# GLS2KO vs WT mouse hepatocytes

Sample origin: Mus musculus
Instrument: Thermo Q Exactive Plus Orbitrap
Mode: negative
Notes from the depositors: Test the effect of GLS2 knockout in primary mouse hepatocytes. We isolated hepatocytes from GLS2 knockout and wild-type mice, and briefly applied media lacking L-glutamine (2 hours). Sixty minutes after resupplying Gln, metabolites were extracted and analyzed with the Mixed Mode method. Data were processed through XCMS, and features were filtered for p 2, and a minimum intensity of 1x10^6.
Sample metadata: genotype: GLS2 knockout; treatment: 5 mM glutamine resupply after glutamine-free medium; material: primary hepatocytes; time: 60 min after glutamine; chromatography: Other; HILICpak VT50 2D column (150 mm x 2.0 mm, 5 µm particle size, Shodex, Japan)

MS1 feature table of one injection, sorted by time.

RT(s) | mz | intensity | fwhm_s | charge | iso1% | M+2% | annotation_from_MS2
371 | 536.8847 | 3.4e5 | 3 | 1 | 12 | - |
373 | 113.1086 | 6.1e5 | 5 | - | - | - |
373 | 113.1082 | 7.2e5 | 3 | - | - | - |
378 | 316.9487 | 1.1e7 | 16 | 1 | 6 | 2 |
378 | 384.9364 | 6.5e6 | 15 | 1 | 6 | 2 |
378 | 520.9108 | 3.8e6 | 14 | 1 | 8 | 3 |
378 | 588.8994 | 2.9e6 | 14 | 1 | 9 | 4 |
378 | 656.8881 | 1.6e6 | 14 | 1 | 10 | - |
378 | 724.8768 | 1.5e6 | 13 | 1 | 10 | 4 |
378 | 792.8656 | 1.1e6 | 13 | 1 | 13 | 4 |
378 | 860.8543 | 5.8e5 | 13 | 1 | 16 | - |
378 | 758.8727 | 4.3e5 | 13 | 1 | 12 | - |
378 | 826.8588 | 4.0e5 | 13 | 1 | 14 | - |
378 | 690.8838 | 3.5e5 | 13 | 1 | 10 | - |
379 | 112.9858 | 6.2e7 | 16 | 1 | 2 | 1 |
379 | 248.9608 | 1.3e7 | 16 | 1 | 5 | 2 |
379 | 180.9734 | 6.2e6 | 16 | 1 | 3 | 1 |
379 | 452.9238 | 5.3e6 | 14 | 1 | 7 | 3 |
379 | 928.8401 | 3.7e5 | 13 | 1 | 17 | 5 |
380 | 112.8630 | 4.3e5 | 9 | - | - | - |
383 | 113.1084 | 3.3e5 | 7 | - | - | - |
385 | 305.0796 | 2.2e6 | 3 | 1 | 9 | 5 |
385 | 191.9952 | 1.0e6 | 3 | 1 | 2 | - |
385 | 373.0675 | 8.5e5 | 3 | 1 | 9 | 3 |
385 | 374.9077 | 5.2e5 | 3 | - | - | - |
385 | 441.0550 | 5.1e5 | 3 | 1 | 11 | - |
385 | 442.8952 | 4.1e5 | 3 | - | - | - |
386 | 238.9322 | 1.4e6 | 3 | - | - | - |
386 | 306.9198 | 1.1e6 | 3 | - | - | - |
386 | 296.8909 | 6.9e5 | 3 | - | - | - |
386 | 228.9033 | 5.8e5 | 3 | - | - | - |
386 | 170.9446 | 5.6e5 | 4 | - | - | - |
386 | 240.9292 | 4.0e5 | 3 | - | - | - |
386 | 286.8620 | 3.9e5 | 3 | - | - | - |
386 | 298.8880 | 3.8e5 | 3 | - | - | - |
386 | 230.9004 | 3.4e5 | 4 | - | - | - |
386 | 126.7588 | 4.8e5 | 5 | - | - | - |
386 | 288.8591 | 3.6e5 | 3 | - | - | - |
387 | 237.0919 | 1.2e7 | 6 | 1 | 9 | 4 | C8H18N2O4S [M-H]-
387 | 124.0076 | 6.8e6 | 8 | 1 | 1 | 5 |
387 | 295.0507 | 2.6e6 | 5 | 1 | 6 | 30 |
387 | 181.9664 | 1.1e6 | 7 | 1 | 2 | 27 |
387 | 127.0514 | 6.5e5 | 3 | - | - | - |
387 | 144.0305 | 6.1e5 | 4 | 1 | 4 | - |
387 | 353.0096 | 4.8e5 | 6 | 1 | 9 | 67 |
387 | 126.0199 | 4.5e5 | 4 | 1 | 6 | - |
387 | 93.0196 | 3.7e5 | 9 | - | - | - |
389 | 116.0355 | 1.1e6 | 12 | 1 | 4 | - |
390 | 152.8839 | 2.9e6 | 30 | - | - | - |
391 | 270.7983 | 2.8e6 | 32 | - | - | - |
391 | 266.8042 | 2.7e6 | 32 | - | - | - |
391 | 210.8427 | 1.9e6 | 31 | - | - | - |
391 | 208.8457 | 1.4e6 | 31 | - | - | - |
391 | 328.7575 | 1.2e6 | 31 | - | - | - |
391 | 386.7163 | 6.4e5 | 32 | - | - | - |
391 | 330.7545 | 4.6e5 | 32 | - | - | - |
392 | 92.9282 | 3.5e7 | 30 | - | - | - |
392 | 94.9252 | 2.4e7 | 30 | - | - | - |
392 | 96.9222 | 4.0e6 | 30 | - | - | - |
392 | 150.8869 | 2.8e6 | 30 | - | - | - |
392 | 212.8398 | 8.5e5 | 32 | - | - | - |
392 | 70.9462 | 3.4e6 | 36 | - | - | - |
392 | 119.9763 | 2.1e6 | 15 | 1 | 2 | 3 |
392 | 154.8810 | 1.0e6 | 30 | - | - | - |
392 | 80.9750 | 6.5e5 | 34 | - | - | - |
392 | 122.9760 | 5.4e5 | 21 | - | - | - | C2H3O4S-
397 | 268.8013 | 4.4e6 | 32 | - | - | - |
397 | 326.7604 | 1.5e6 | 32 | - | - | - |
397 | 272.7954 | 8.1e5 | 32 | - | - | - |
397 | 444.6750 | 5.7e5 | 32 | - | - | - |
398 | 82.9721 | 3.2e5 | 26 | - | - | - |
399 | 324.7633 | 7.9e5 | 30 | - | - | - |
399 | 442.6780 | 5.5e5 | 32 | - | - | - |
399 | 502.6334 | 5.2e5 | 33 | - | - | - |
399 | 560.5935 | 3.8e5 | 33 | - | - | - |
399 | 446.6721 | 3.7e5 | 32 | - | - | - |
399 | 388.7134 | 3.4e5 | 32 | - | - | - |
399 | 382.7222 | 3.2e5 | 32 | - | - | - |
403 | 134.0493 | 3.7e5 | 12 | - | - | - |
405 | 72.9432 | 3.0e6 | 36 | - | - | - |
405 | 288.7789 | 9.1e5 | 29 | - | - | - |
405 | 384.7193 | 6.8e5 | 32 | - | - | - |
405 | 74.9403 | 6.0e5 | 35 | - | - | - |
405 | 500.6363 | 3.6e5 | 32 | 1 | 13 | - |
405 | 504.6303 | 3.4e5 | 32 | 1 | 7 | 54 |
405 | 562.5904 | 3.2e5 | 32 | - | - | - |
407 | 127.0512 | 4.6e5 | 9 | - | - | - |
411 | 128.0355 | 1.7e6 | 29 | - | - | - |
415 | 126.7590 | 6.9e5 | 3 | - | - | - |
415 | 127.0512 | 5.5e5 | 4 | - | - | - |
416 | 102.9570 | 1.1e7 | 46 | 1 | 1 | 34 |
416 | 96.9699 | 5.9e5 | 18 | - | - | - |
416 | 160.0618 | 4.4e5 | 34 | - | - | - | C6H10NO4-
420 | 126.9052 | 7.1e7 | 42 | - | - | - |
420 | 98.9492 | 5.6e6 | 42 | - | - | - |
420 | 75.0089 | 3.0e6 | 26 | - | - | - |
420 | 100.9463 | 1.9e6 | 42 | - | - | - |
420 | 278.8303 | 5.1e5 | 18 | - | - | - |
420 | 170.9446 | 4.7e5 | 33 | - | - | - |
420 | 276.8332 | 3.7e5 | 23 | - | - | - |
420 | 218.8745 | 3.7e5 | 25 | - | - | - |
420 | 220.8715 | 3.4e5 | 31 | - | - | - |
420 | 144.0668 | 3.3e5 | 22 | 1 | 7 | - |
421 | 286.8621 | 4.5e5 | 18 | 1 | 3 | - |
421 | 162.8820 | 3.9e5 | 19 | - | - | - |
423 | 228.9033 | 5.2e5 | 23 | - | - | - |
423 | 83.0253 | 4.9e5 | 12 | - | - | - |
423 | 230.9004 | 3.4e5 | 19 | - | - | - |
424 | 288.8591 | 4.7e5 | 17 | - | - | - |
425 | 327.9074 | 1.5e6 | 10 | 1 | 4 | - |
425 | 341.9232 | 4.2e5 | 10 | 1 | 5 | - |
426 | 126.7591 | 3.6e5 | 4 | - | - | - |
427 | 112.8631 | 3.6e5 | 7 | - | - | - |
427 | 127.0514 | 3.1e5 | 4 | - | - | - |
429 | 371.9339 | 4.5e5 | 5 | 1 | 6 | - |
430 | 380.7151 | 2.3e6 | 116 | - | - | - |
430 | 238.9322 | 1.5e6 | 23 | 1 | 2 | 32 |
430 | 306.9199 | 1.4e6 | 21 | 1 | 4 | 28 |
430 | 296.8910 | 8.0e5 | 16 | 1 | 4 | 62 |
430 | 374.9077 | 6.9e5 | 21 | 1 | 6 | 30 |
430 | 442.8952 | 5.0e5 | 20 | 1 | 7 | - |
430 | 364.8790 | 4.0e5 | 13 | - | - | - |
430 | 127.0511 | 3.1e5 | 4 | - | - | - |
438 | 510.8823 | 3.3e5 | 25 | - | - | - |
439 | 248.9609 | 4.7e6 | 56 | - | - | - |
439 | 316.9488 | 3.4e6 | 55 | - | - | - |
446 | 384.9365 | 1.9e6 | 54 | 1 | 6 | 2 |
446 | 452.9239 | 1.4e6 | 51 | 1 | 7 | - |
446 | 112.8630 | 3.7e5 | 5 | - | - | - |
449 | 112.9859 | 4.0e7 | 70 | 1 | 2 | 1 |
449 | 180.9734 | 2.9e6 | 55 | - | - | - |
456 | 588.8996 | 5.9e5 | 45 | 1 | 9 | 4 |
456 | 520.9109 | 8.5e5 | 47 | 1 | 8 | 3 |
457 | 113.1087 | 3.0e5 | 5 | - | - | - |
458 | 102.9570 | 1.2e6 | 26 | - | - | - |
470 | 371.9339 | 4.9e5 | 47 | - | - | - |
491 | 187.0728 | 7.3e5 | 28 | 1 | 7 | - | Aceglutamide, C7H12N2O4 [M-H]-
506 | 276.7998 | 1.3e6 | 51 | - | - | - |
507 | 126.7590 | 3.8e5 | 5 | - | - | - |
512 | 213.0497 | 6.1e6 | 73 | 1 | 6 | 1 |
512 | 281.0372 | 1.3e6 | 39 | 1 | 7 | - |
512 | 194.8928 | 1.0e6 | 65 | - | - | - |
512 | 349.0252 | 8.1e5 | 31 | 1 | 7 | 1 |
512 | 417.0129 | 3.8e5 | 33 | 1 | 10 | 3 |
531 | 294.9568 | 1.9e6 | 65 | 1 | 4 | - |
534 | 195.0514 | 6.1e5 | 27 | 1 | 5 | 2 |
546 | 381.1016 | 6.9e5 | 62 | - | - | - |
554 | 313.1137 | 4.2e6 | 43 | 1 | 10 | - |
554 | 128.0355 | 1.5e6 | 34 | 1 | 5 | - |
555 | 481.1653 | 4.3e5 | 33 | 1 | 17 | - |
559 | 127.0515 | 2.8e6 | 30 | 1 | 5 | - |
559 | 145.2404 | 3.7e5 | 13 | 1 | 6 | - |
560 | 146.0592 | 4.1e5 | 31 | - | - | - |
561 | 145.0621 | 5.4e7 | 32 | 1 | 6 | 1 |
563 | 126.7591 | 3.6e5 | 15 | - | - | - |
566 | 203.0210 | 3.9e5 | 71 | 1 | 5 | 30 |
567 | 98.9493 | 8.0e6 | 56 | - | - | - |
567 | 100.9463 | 2.5e6 | 53 | - | - | - |
577 | 126.7590 | 3.6e5 | 6 | - | - | - |
582 | 126.7590 | 4.1e5 | 4 | - | - | - |
586 | 182.9890 | 3.6e5 | 314 | - | - | - | C3HF6O2-
601 | 175.0252 | 6.9e5 | 23 | 1 | 6 | - | C6H7O6-
608 | 127.0513 | 5.5e5 | 4 | - | - | - |
618 | 126.7591 | 5.2e5 | 8 | - | - | - |
620 | 126.9052 | 7.1e7 | 87 | - | - | - |
620 | 276.7998 | 6.5e6 | 396 | - | - | - |
620 | 75.0089 | 3.8e6 | 82 | - | - | - |
625 | 126.7590 | 3.9e5 | 12 | - | - | - |
630 | 126.7592 | 3.4e5 | 7 | - | - | - |
635 | 214.0491 | 1.0e6 | 27 | 1 | 4 | 1 | C5H13NO6P-
635 | 248.8437 | 1.0e6 | 235 | - | - | - |
636 | 128.0354 | 3.3e5 | 49 | - | - | - |
640 | 112.9859 | 4.2e6 | 84 | 1 | 0 | - |
640 | 127.0511 | 4.7e5 | 4 | - | - | - |
649 | 127.0512 | 3.5e5 | 10 | - | - | - |
659 | 126.7590 | 4.6e5 | 5 | - | - | - |
659 | 91.0039 | 3.0e5 | 12 | - | - | - |
660 | 127.0512 | 5.1e5 | 9 | - | - | - |
669 | 126.7590 | 8.3e5 | 3 | - | - | - |
669 | 127.0511 | 7.1e5 | 5 | - | - | - |
678 | 127.0516 | 4.6e5 | 5 | - | - | - |
679 | 75.0089 | 4.5e6 | 90 | - | - | - |
684 | 114.9365 | 3.5e5 | 253 | - | - | - |
686 | 126.7590 | 6.2e5 | 8 | - | - | - |
686 | 127.0512 | 5.3e5 | 7 | - | - | - |
687 | 126.7594 | 3.2e5 | 5 | - | - | - |
688 | 126.9052 | 7.9e7 | 88 | - | - | - |
688 | 380.7152 | 2.2e6 | 255 | - | - | - |
689 | 98.9493 | 6.6e6 | 84 | - | - | - |
689 | 100.9463 | 2.1e6 | 88 | - | - | - |
694 | 103.0403 | 6.9e5 | 152 | - | - | - | C4H7O3-
702 | 126.7590 | 5.0e5 | 10 | - | - | - |
703 | 127.0512 | 4.5e5 | 13 | - | - | - |
703 | 102.0562 | 3.6e5 | 145 | - | - | - |
705 | 126.7594 | 3.6e5 | 6 | - | - | - |
710 | 126.7592 | 5.8e5 | 9 | - | - | - |
710 | 127.0510 | 4.6e5 | 8 | - | - | - |
712 | 127.0510 | 5.9e5 | 4 | - | - | - |
715 | 98.9493 | 5.3e6 | 6 | 1 | 0 | - |
715 | 112.9859 | 2.4e6 | 6 | - | - | - |
718 | 112.9859 | 2.8e6 | 14 | - | - | - |
719 | 145.0621 | 3.2e5 | 14 | - | - | - | C5H9N2O3-
719 | 91.0039 | 3.0e5 | 20 | - | - | - |
721 | 102.0562 | 3.4e5 | 20 | - | - | - |
722 | 126.9052 | 7.2e7 | 9 | - | - | - |
722 | 98.9492 | 6.0e6 | 9 | - | - | - |
722 | 75.0089 | 4.3e6 | 9 | - | - | - |
725 | 126.7590 | 3.5e5 | 6 | - | - | - |
734 | 75.0089 | 3.8e6 | 5 | 1 | 0 | - |
736 | 126.7589 | 7.3e5 | 3 | - | - | - |
736 | 127.0512 | 6.4e5 | 3 | - | - | - |
740 | 126.7593 | 5.0e5 | 6 | - | - | - |
740 | 127.0516 | 3.5e5 | 8 | - | - | - |
751 | 127.0510 | 7.7e5 | 3 | - | - | - |
751 | 126.7589 | 6.8e5 | 3 | - | - | - |
753 | 100.9463 | 2.4e6 | 54 | - | - | - |
753 | 127.0513 | 4.3e5 | 3 | - | - | - |
755 | 126.7592 | 6.6e5 | 11 | - | - | - |
759 | 126.7587 | 3.1e5 | 9 | - | - | - |
769 | 127.0512 | 5.6e5 | 3 | - | - | - |
769 | 126.7590 | 5.2e5 | 6 | - | - | - |
777 | 172.0983 | 1.1e6 | 441 | - | - | - | C8H14NO3-
777 | 194.8928 | 7.7e5 | 416 | - | - | - |
780 | 126.7590 | 6.3e5 | 4 | - | - | - |
781 | 127.0511 | 5.8e5 | 4 | - | - | - |
785 | 372.9372 | 4.9e5 | 264 | - | - | - |
785 | 270.8127 | 4.5e5 | 267 | - | - | - |
791 | 126.7594 | 5.5e5 | 3 | - | - | - |
792 | 75.0089 | 4.7e6 | 29 | - | - | - |
798 | 126.9052 | 8.7e7 | 349 | - | - | - |
798 | 371.9339 | 7.9e6 | 286 | - | - | - |
798 | 98.9493 | 7.8e6 | 173 | - | - | - |
798 | 100.9463 | 2.5e6 | 215 | - | - | - |
798 | 114.9365 | 3.5e5 | 299 | - | - | - |
798 | 128.0355 | 3.2e5 | 201 | 1 | 9 | - |
801 | 127.0512 | 5.3e5 | 8 | - | - | - |
802 | 75.0089 | 4.7e6 | 69 | - | - | - |
804 | 126.7591 | 4.6e5 | 5 | - | - | - |
811 | 126.7598 | 3.4e5 | 3 | - | - | - |
812 | 127.0512 | 7.8e5 | 9 | - | - | - |
814 | 126.7590 | 7.0e5 | 6 | - | - | - |
815 | 127.0518 | 4.8e5 | 5 | - | - | - |
815 | 126.7600 | 3.1e5 | 4 | - | - | - |
820 | 126.7592 | 5.1e5 | 5 | - | - | - |
825 | 126.7587 | 3.5e5 | 4 | - | - | - |
828 | 127.0519 | 4.2e5 | 4 | - | - | - |
828 | 126.7599 | 3.5e5 | 5 | - | - | - |
828 | 127.0513 | 6.5e5 | 4 | - | - | - |
829 | 126.7590 | 3.7e5 | 5 | - | - | - |
831 | 126.7590 | 5.4e5 | 8 | - | - | - |
832 | 127.0512 | 4.1e5 | 5 | - | - | - |
835 | 127.0516 | 4.0e5 | 4 | - | - | - |
841 | 127.0511 | 6.0e5 | 10 | - | - | - |
843 | 126.7589 | 7.1e5 | 4 | - | - | - |
847 | 126.7591 | 5.4e5 | 3 | - | - | - |
852 | 126.7590 | 5.8e5 | 7 | - | - | - |
861 | 127.0513 | 6.2e5 | 4 | - | - | - |
861 | 126.7590 | 5.3e5 | 7 | - | - | - |
870 | 327.9074 | 1.6e6 | 3 | 1 | 3 | - |
870 | 145.0621 | 4.2e5 | 4 | - | - | - |
870 | 341.9231 | 3.6e5 | 3 | 1 | 7 | - |
873 | 126.7590 | 5.4e5 | 7 | - | - | - |
874 | 127.0511 | 5.0e5 | 9 | - | - | - |
885 | 126.7590 | 4.7e5 | 3 | - | - | - |
890 | 127.0514 | 7.1e5 | 4 | - | - | - |
900 | 126.7590 | 5.6e5 | 4 | - | - | - |
903 | 75.0089 | 4.5e6 | 36 | - | - | - |
911 | 126.7591 | 5.3e5 | 6 | - | - | - |
916 | 98.9493 | 6.1e6 | 102 | - | - | - |
917 | 127.0516 | 4.2e5 | 3 | - | - | - |
918 | 126.7589 | 4.8e5 | 3 | - | - | - |
920 | 103.0403 | 8.6e5 | 332 | - | - | - | C4H7O3-
928 | 127.0515 | 6.7e5 | 4 | - | - | - |
929 | 126.7591 | 6.6e5 | 4 | - | - | - |
930 | 127.0512 | 6.5e5 | 8 | - | - | - |
937 | 126.7590 | 6.0e5 | 9 | - | - | - |
942 | 127.0513 | 4.3e5 | 8 | - | - | - |
942 | 126.7598 | 3.3e5 | 6 | - | - | - |
950 | 91.0039 | 3.1e5 | 394 | 1 | 3 | - |
955 | 126.7588 | 3.3e5 | 7 | - | - | - |
958 | 75.0089 | 5.0e6 | 170 | - | - | - |
958 | 174.0775 | 9.9e5 | 404 | 1 | 7 | - | C7H12NO4-
962 | 126.7589 | 5.1e5 | 7 | - | - | - |
962 | 127.0513 | 6.3e5 | 4 | - | - | - |
968 | 126.7594 | 3.5e5 | 4 | - | - | - |
977 | 127.0513 | 3.6e5 | 6 | - | - | - |
978 | 126.7593 | 6.1e5 | 3 | - | - | - |
982 | 127.0510 | 4.7e5 | 6 | - | - | - |
983 | 126.7590 | 4.6e5 | 4 | - | - | - |
988 | 126.7589 | 4.9e5 | 4 | - | - | - |
992 | 228.0648 | 6.8e5 | 38 | - | - | - | C6H15NO6P-
992 | 168.0434 | 4.4e5 | 38 | - | - | - |
994 | 194.8928 | 5.5e5 | 12 | - | - | - |
994 | 126.7593 | 4.5e5 | 9 | - | - | - |
995 | 112.9859 | 3.5e6 | 539 | - | - | - | C2F3O2-
995 | 174.0775 | 8.0e5 | 295 | - | - | - | C7H12NO4-
1003 | 228.0648 | 1.0e6 | 17 | - | - | - | C6H15NO6P-
1003 | 126.7590 | 4.3e5 | 5 | - | - | - |
1004 | 127.0510 | 4.4e5 | 5 | - | - | - |
1005 | 168.0434 | 6.4e5 | 18 | 1 | 4 | - |
1009 | 194.8928 | 5.5e5 | 6 | - | - | - |
1012 | 228.0648 | 6.9e5 | 7 | - | - | - | C6H15NO6P-
1012 | 168.0434 | 4.6e5 | 7 | - | - | - |
1017 | 127.0513 | 4.2e5 | 4 | - | - | - |
1020 | 194.8928 | 6.1e5 | 17 | 1 | 1 | - |
1021 | 127.0511 | 4.1e5 | 5 | - | - | - |
1022 | 126.7588 | 3.7e5 | 8 | - | - | - |
1030 | 126.7594 | 5.0e5 | 4 | - | - | - |
1034 | 172.0983 | 6.9e5 | 325 | - | - | - | C8H14NO3-
1034 | 214.0338 | 5.1e5 | 35 | - | - | - | C6H9NNaO6-
1036 | 126.7595 | 3.4e5 | 6 | - | - | - |
1037 | 236.0157 | 4.6e5 | 41 | - | - | - |
1039 | 127.0511 | 4.6e5 | 3 | - | - | - |
1045 | 127.0510 | 5.8e5 | 7 | - | - | - |
1047 | 102.0562 | 8.4e5 | 38 | 1 | 4 | - |
1047 | 126.7590 | 5.1e5 | 6 | - | - | - |
1047 | 295.9408 | 4.1e5 | 33 | 1 | 6 | - |
1047 | 168.0281 | 4.1e5 | 36 | - | - | - |
1051 | 146.0461 | 7.3e6 | 33 | 1 | 6 | - |
1051 | 371.9339 | 4.0e6 | 268 | 1 | 6 | - |
1051 | 128.0354 | 7.2e5 | 36 | - | - | - |
1051 | 315.0817 | 3.4e5 | 27 | 1 | 11 | - |
1052 | 327.9074 | 4.8e5 | 213 | - | - | - |
1058 | 98.0250 | 5.2e5 | 37 | - | - | - |
1058 | 110.9855 | 3.3e5 | 19 | - | - | - | CH4O4P-
1060 | 127.0512 | 5.7e5 | 6 | - | - | - |
1061 | 126.7590 | 3.8e5 | 4 | - | - | - |
1073 | 127.0513 | 6.5e5 | 9 | - | - | - |
1079 | 126.7590 | 4.8e5 | 4 | - | - | - |
1084 | 126.7592 | 4.6e5 | 9 | - | - | - |
1091 | 126.9052 | 6.7e7 | 151 | - | - | - |
1095 | 127.0512 | 4.5e5 | 4 | - | - | - |
1098 | 126.7590 | 3.6e5 | 11 | - | - | - |
1103 | 132.0303 | 8.7e5 | 30 | 1 | 4 | - |
1107 | 127.0517 | 3.0e5 | 4 | - | - | - |
1120 | 126.7588 | 3.9e5 | 4 | - | - | - |
1120 | 127.0513 | 5.3e5 | 5 | - | - | - |
1128 | 292.7738 | 3.3e5 | 98 | - | - | - |
1131 | 126.7590 | 3.6e5 | 6 | - | - | - |
1133 | 127.0512 | 5.9e5 | 7 | - | - | - |
1141 | 126.7590 | 3.9e5 | 5 | - | - | - |
1146 | 126.7589 | 3.6e5 | 3 | - | - | - |
1147 | 127.0512 | 3.6e5 | 7 | - | - | - |
1151 | 276.7998 | 6.2e6 | 203 | - | - | - |
1151 | 127.0512 | 4.9e5 | 4 | - | - | - |
1152 | 126.7594 | 4.7e5 | 4 | - | - | - |
1154 | 126.7589 | 4.2e5 | 5 | - | - | - |
1154 | 127.0515 | 3.3e5 | 4 | - | - | - |
1159 | 127.0512 | 4.4e5 | 7 | - | - | - |
1166 | 194.8928 | 7.6e5 | 204 | - | - | - |
1170 | 127.0517 | 5.0e5 | 4 | - | - | - |
1174 | 126.7593 | 5.9e5 | 3 | - | - | - |
1180 | 126.7591 | 4.0e5 | 5 | - | - | - |
1187 | 127.0511 | 3.3e5 | 8 | - | - | - |
1197 | 126.7591 | 4.4e5 | 6 | - | - | - |
1200 | 117.0196 | 3.4e5 | 23 | 1 | 5 | - | C4H5O4-
1205 | 126.7590 | 3.4e5 | 6 | - | - | - |
1206 | 127.0512 | 4.4e5 | 4 | - | - | - |
1206 | 91.0039 | 3.0e5 | 36 | - | - | - |
1217 | 75.0089 | 4.0e6 | 151 | 1 | 2 | - |
1219 | 126.7589 | 3.0e5 | 12 | - | - | - |
1228 | 126.9052 | 5.8e7 | 73 | - | - | - |
1234 | 127.0513 | 3.6e5 | 8 | - | - | - |
1237 | 126.7593 | 4.2e5 | 8 | - | - | - |
1239 | 248.8437 | 8.0e5 | 202 | - | - | - |
1262 | 127.0511 | 6.1e5 | 6 | - | - | - |
1263 | 126.7589 | 3.9e5 | 18 | - | - | - |
1277 | 328.0594 | 8.0e5 | 35 | 1 | 9 | 4 |
1277 | 307.0806 | 4.7e5 | 25 | 1 | 8 | 4 |
1283 | 306.0773 | 4.4e6 | 32 | - | - | - |
1283 | 75.0089 | 4.0e6 | 77 | 1 | 2 | - |
1284 | 433.9901 | 1.0e6 | 23 | 1 | 10 | 4 |
1291 | 98.9493 | 8.2e6 | 126 | - | - | - |
1291 | 100.9463 | 2.7e6 | 73 | - | - | - |
1292 | 126.7592 | 3.5e5 | 4 | - | - | - |
1298 | 126.7592 | 3.2e5 | 5 | - | - | - |
1301 | 126.9051 | 4.6e7 | 4 | - | - | - |
1301 | 100.9462 | 2.0e6 | 4 | - | - | - |
1304 | 75.0089 | 4.3e6 | 52 | 1 | 2 | - |
1305 | 103.0403 | 6.8e5 | 38 | - | - | - | C4H7O3-
1309 | 127.0512 | 4.6e5 | 8 | - | - | - |
1312 | 126.7588 | 3.6e5 | 6 | - | - | - |
1321 | 194.8929 | 4.5e5 | 32 | - | - | - |
1322 | 276.7998 | 2.9e6 | 30 | - | - | - |
1324 | 126.7590 | 3.7e5 | 8 | - | - | - |
1324 | 127.0511 | 3.4e5 | 8 | - | - | - |
1326 | 248.8438 | 5.5e5 | 31 | - | - | - |
1331 | 126.7590 | 4.3e5 | 7 | - | - | - |
1331 | 127.0511 | 4.2e5 | 6 | - | - | - |
1331 | 343.9778 | 4.1e5 | 4 | 1 | 6 | 30 |
1335 | 126.9052 | 6.5e7 | 108 | - | - | - |
1335 | 341.9232 | 4.0e6 | 56 | - | - | - |
1335 | 355.9389 | 7.1e5 | 32 | 1 | 7 | - |
1335 | 313.9670 | 6.9e5 | 64 | - | - | - |
1335 | 96.9607 | 5.9e5 | 3 | - | - | - |
1339 | 127.0512 | 4.1e5 | 4 | - | - | - |
1339 | 97.0672 | 3.5e5 | 4 | - | - | - |
1340 | 224.8824 | 2.5e6 | 35 | - | - | - |
1340 | 96.9608 | 5.9e5 | 8 | - | - | - |
1341 | 98.9739 | 3.4e5 | 21 | - | - | - |
